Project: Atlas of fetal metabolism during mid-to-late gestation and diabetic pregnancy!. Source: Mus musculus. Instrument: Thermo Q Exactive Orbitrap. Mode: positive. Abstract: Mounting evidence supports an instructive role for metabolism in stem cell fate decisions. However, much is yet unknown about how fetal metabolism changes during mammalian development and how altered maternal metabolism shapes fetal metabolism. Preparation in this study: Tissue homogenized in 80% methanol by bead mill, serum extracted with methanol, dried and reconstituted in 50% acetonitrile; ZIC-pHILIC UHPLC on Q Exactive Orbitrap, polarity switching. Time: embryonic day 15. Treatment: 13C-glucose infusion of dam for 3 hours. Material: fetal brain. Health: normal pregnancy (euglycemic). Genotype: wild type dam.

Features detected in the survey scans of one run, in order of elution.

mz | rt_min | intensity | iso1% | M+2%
142.0307 | 8.67 | 9.6e4 | 19 | -
851.0911 | 8.67 | 8.8e4 | - | -
469.1044 | 8.67 | 8.7e4 | - | -
235.0918 | 8.67 | 7.7e4 | - | -
156.0239 | 8.67 | 6.4e4 | - | -
245.0414 | 8.67 | 4.9e4 | - | -
142.0145 | 8.67 | 4.0e4 | - | -
142.0377 | 8.67 | 3.0e4 | - | -
142.0357 | 8.67 | 2.7e4 | - | -
262.0258 | 8.67 | 2.3e4 | - | -
385.0577 | 8.67 | 2.3e4 | - | -
382.0665 | 8.67 | 2.2e4 | - | -
431.0898 | 8.67 | 2.2e4 | - | -
873.0691 | 8.67 | 2.1e4 | - | -
214.0138 | 8.67 | 2.1e4 | - | -
523.0856 | 8.67 | 2.0e4 | - | -
284.0411 | 8.67 | 1.2e4 | - | -
156.0491 | 8.67 | 1.0e4 | - | -
110.0714 | 8.72 | 2.1e5 | - | -
305.0262 | 8.72 | 2.0e5 | - | -
220.0030 | 8.72 | 1.5e5 | - | -
706.1010 | 8.72 | 1.5e5 | - | -
319.1601 | 8.72 | 8.1e4 | - | -
343.0110 | 8.72 | 7.6e4 | - | -
157.0735 | 8.72 | 6.9e4 | - | -
466.0193 | 8.72 | 6.7e4 | - | -
143.0232 | 8.72 | 6.7e4 | - | -
587.0652 | 8.72 | 4.9e4 | - | -
250.0501 | 8.72 | 4.9e4 | - | -
494.1317 | 8.72 | 4.2e4 | - | -
607.0383 | 8.72 | 3.4e4 | - | -
146.1647 | 8.72 | 3.2e4 | - | -
246.0484 | 8.72 | 2.6e4 | - | -
261.1195 | 8.72 | 2.5e4 | - | -
205.0218 | 8.72 | 2.3e4 | - | -
171.0874 | 8.72 | 2.2e4 | - | -
312.1307 | 8.72 | 2.1e4 | - | -
471.1105 | 8.72 | 2.0e4 | - | -
271.1043 | 8.72 | 1.9e4 | - | -
245.0890 | 8.72 | 1.8e4 | - | -
217.0812 | 8.72 | 1.7e4 | - | -
276.1545 | 8.77 | 2.0e5 | - | -
142.0439 | 8.77 | 1.8e5 | - | -
141.9826 | 8.77 | 1.2e5 | - | -
446.0453 | 8.77 | 1.2e5 | - | -
188.1753 | 8.77 | 7.3e4 | - | -
490.0716 | 8.77 | 4.0e4 | - | -
179.9818 | 8.77 | 3.4e4 | - | -
559.1564 | 8.77 | 3.2e4 | - | -
304.1603 | 8.77 | 3.1e4 | - | -
142.0170 | 8.77 | 2.9e4 | - | -
305.1080 | 8.77 | 2.5e4 | - | -
380.1568 | 8.77 | 2.2e4 | - | -
209.0587 | 8.77 | 1.7e4 | - | -
335.0624 | 8.77 | 1.4e4 | - | -
185.9897 | 8.77 | 1.4e4 | - | -
349.0531 | 8.82 | 1.8e5 | 16 | -
223.0740 | 8.82 | 1.5e5 | 8 | -
545.9854 | 8.82 | 3.8e4 | - | -
137.0454 | 8.82 | 3.5e4 | - | -
142.0036 | 8.82 | 3.2e4 | - | -
228.0609 | 8.82 | 2.9e4 | - | -
136.0965 | 8.82 | 1.6e4 | - | -
247.1394 | 8.82 | 1.5e4 | - | -
321.0004 | 8.82 | 1.3e4 | - | -
238.0915 | 8.82 | 1.2e4 | - | -
221.0763 | 8.88 | 6.4e4 | - | -
205.0344 | 8.88 | 5.3e4 | - | -
422.9771 | 8.88 | 3.9e4 | - | -
403.0026 | 8.88 | 3.9e4 | - | -
277.0955 | 8.88 | 3.3e4 | - | -
640.1245 | 8.88 | 1.8e4 | - | -
606.0948 | 8.88 | 1.7e4 | - | -
212.0590 | 8.93 | 1.5e5 | - | -
335.0724 | 8.93 | 1.3e5 | 12 | -
465.0767 | 8.93 | 6.7e4 | - | -
502.9429 | 8.93 | 6.4e4 | - | -
212.1237 | 8.93 | 4.7e4 | - | -
212.0735 | 8.93 | 4.7e4 | - | -
600.9198 | 8.93 | 4.4e4 | - | -
299.9689 | 8.93 | 4.4e4 | - | -
248.0867 | 8.93 | 4.3e4 | - | -
203.0061 | 8.93 | 3.4e4 | - | -
294.0809 | 8.93 | 3.2e4 | - | -
184.0567 | 8.93 | 2.7e4 | - | -
218.9836 | 8.93 | 2.6e4 | - | -
306.0921 | 8.93 | 2.3e4 | - | -
212.1272 | 8.98 | 2.0e5 | - | -
212.1750 | 8.98 | 1.9e5 | 7 | -
212.0158 | 8.98 | 8.3e4 | - | -
389.1304 | 8.98 | 8.2e4 | - | -
233.1124 | 8.98 | 5.8e4 | - | -
379.9350 | 8.98 | 5.8e4 | - | -
212.1360 | 8.98 | 5.1e4 | - | -
261.9843 | 8.98 | 4.7e4 | - | -
402.0549 | 8.98 | 4.1e4 | - | -
212.0498 | 8.98 | 3.4e4 | - | -
219.0606 | 8.98 | 3.3e4 | - | -
481.8827 | 8.98 | 2.8e4 | - | -
212.0317 | 8.98 | 2.7e4 | - | -
240.0024 | 8.98 | 2.4e4 | - | -
359.9607 | 8.98 | 2.3e4 | - | -
186.1596 | 8.98 | 2.1e4 | - | -
165.1130 | 8.98 | 1.8e4 | - | -
198.0650 | 8.98 | 1.7e4 | - | -
198.1237 | 8.98 | 1.5e4 | - | -
291.1110 | 8.98 | 1.5e4 | - | -
394.1881 | 8.98 | 1.3e4 | - | -
212.0839 | 9.03 | 1.8e5 | - | -
459.9009 | 9.03 | 1.1e5 | - | -
617.9470 | 9.03 | 9.1e4 | - | -
205.0814 | 9.03 | 7.3e4 | - | -
588.0846 | 9.03 | 7.3e4 | - | -
212.0531 | 9.03 | 5.9e4 | - | -
88.1124 | 9.03 | 5.6e4 | - | -
266.0860 | 9.03 | 4.0e4 | - | -
784.1553 | 9.03 | 3.9e4 | - | -
196.9607 | 9.03 | 3.7e4 | - | -
160.0965 | 9.03 | 3.4e4 | - | -
457.9243 | 9.03 | 3.0e4 | - | -
122.0811 | 9.03 | 2.9e4 | - | -
198.1700 | 9.03 | 2.9e4 | - | -
346.0396 | 9.03 | 2.7e4 | - | -
706.0806 | 9.03 | 2.6e4 | - | -
522.2012 | 9.03 | 2.5e4 | - | -
157.0967 | 9.03 | 2.1e4 | - | -
706.5101 | 9.03 | 2.1e4 | - | -
401.2464 | 9.03 | 2.0e4 | - | -
120.9661 | 9.03 | 2.0e4 | - | -
686.0607 | 9.03 | 1.9e4 | - | -
285.1201 | 9.03 | 1.9e4 | - | -
329.1555 | 9.03 | 1.8e4 | - | -
198.0257 | 9.03 | 1.7e4 | - | -
528.8367 | 9.03 | 1.7e4 | - | -
443.9412 | 9.03 | 1.7e4 | - | -
210.0606 | 9.03 | 1.6e4 | - | -
76.0398 | 9.03 | 1.5e4 | - | -
89.0713 | 9.03 | 1.4e4 | - | -
136.0512 | 9.03 | 1.4e4 | - | -
224.1277 | 9.03 | 1.4e4 | - | -
139.0499 | 9.03 | 1.3e4 | - | -
150.0580 | 9.03 | 1.2e4 | - | -
499.8935 | 9.03 | 1.1e4 | - | -
99.0555 | 9.03 | 1.1e4 | - | -
188.0913 | 9.03 | 1.0e4 | - | -
618.0722 | 9.09 | 9.5e4 | - | -
98.9844 | 9.09 | 8.0e4 | - | -
416.8591 | 9.09 | 6.7e4 | - | -
617.8215 | 9.09 | 6.4e4 | 79 | -
336.8929 | 9.09 | 6.3e4 | - | -
433.8855 | 9.09 | 6.1e4 | - | -
228.1224 | 9.09 | 5.7e4 | - | -
310.0857 | 9.09 | 5.6e4 | - | -
215.1018 | 9.09 | 5.6e4 | - | -
279.6852 | 9.09 | 4.9e4 | - | -
353.9193 | 9.09 | 4.6e4 | - | -
545.0427 | 9.09 | 4.5e4 | - | -
181.0703 | 9.09 | 4.3e4 | - | -
562.1529 | 9.09 | 4.3e4 | - | -
438.8406 | 9.09 | 4.1e4 | - | -
310.0957 | 9.09 | 4.0e4 | - | -
469.0481 | 9.09 | 4.0e4 | - | -
140.0104 | 9.09 | 3.4e4 | - | -
116.0108 | 9.09 | 3.3e4 | - | -
706.2242 | 9.09 | 3.2e4 | - | -
706.3676 | 9.09 | 2.9e4 | - | -
337.1144 | 9.09 | 2.8e4 | - | -
168.0686 | 9.09 | 2.5e4 | - | -
400.8992 | 9.09 | 2.4e4 | - | -
244.0657 | 9.09 | 2.3e4 | - | -
248.1693 | 9.09 | 2.1e4 | - | -
287.0323 | 9.09 | 1.8e4 | - | -
301.0696 | 9.09 | 1.8e4 | - | -
285.0923 | 9.09 | 1.7e4 | - | -
643.0184 | 9.09 | 1.7e4 | - | -
514.8357 | 9.09 | 1.6e4 | - | -
218.9423 | 9.09 | 1.6e4 | - | -
654.7671 | 9.09 | 1.3e4 | - | -
240.1700 | 9.09 | 1.2e4 | - | -
226.1068 | 9.09 | 1.2e4 | - | -
183.1013 | 9.09 | 1.0e4 | - | -
219.0259 | 9.14 | 1.8e5 | - | -
243.0256 | 9.14 | 8.1e4 | - | -
414.8827 | 9.14 | 6.1e4 | - | -
283.0180 | 9.14 | 5.7e4 | - | -
618.1975 | 9.14 | 5.7e4 | - | -
152.0703 | 9.14 | 4.7e4 | - | -
333.0852 | 9.14 | 3.9e4 | - | -
617.6963 | 9.14 | 3.8e4 | - | -
304.0588 | 9.14 | 2.7e4 | - | -
293.1443 | 9.14 | 2.5e4 | - | -
176.0914 | 9.14 | 2.5e4 | - | -
284.1329 | 9.14 | 1.8e4 | - | -
276.0731 | 9.14 | 1.8e4 | - | -
166.0859 | 9.14 | 1.7e4 | - | -
436.8643 | 9.14 | 1.6e4 | - | -
430.8603 | 9.14 | 1.6e4 | - | -
330.0733 | 9.14 | 1.4e4 | - | -
171.0531 | 9.14 | 1.3e4 | - | -
129.0657 | 9.14 | 1.2e4 | - | -
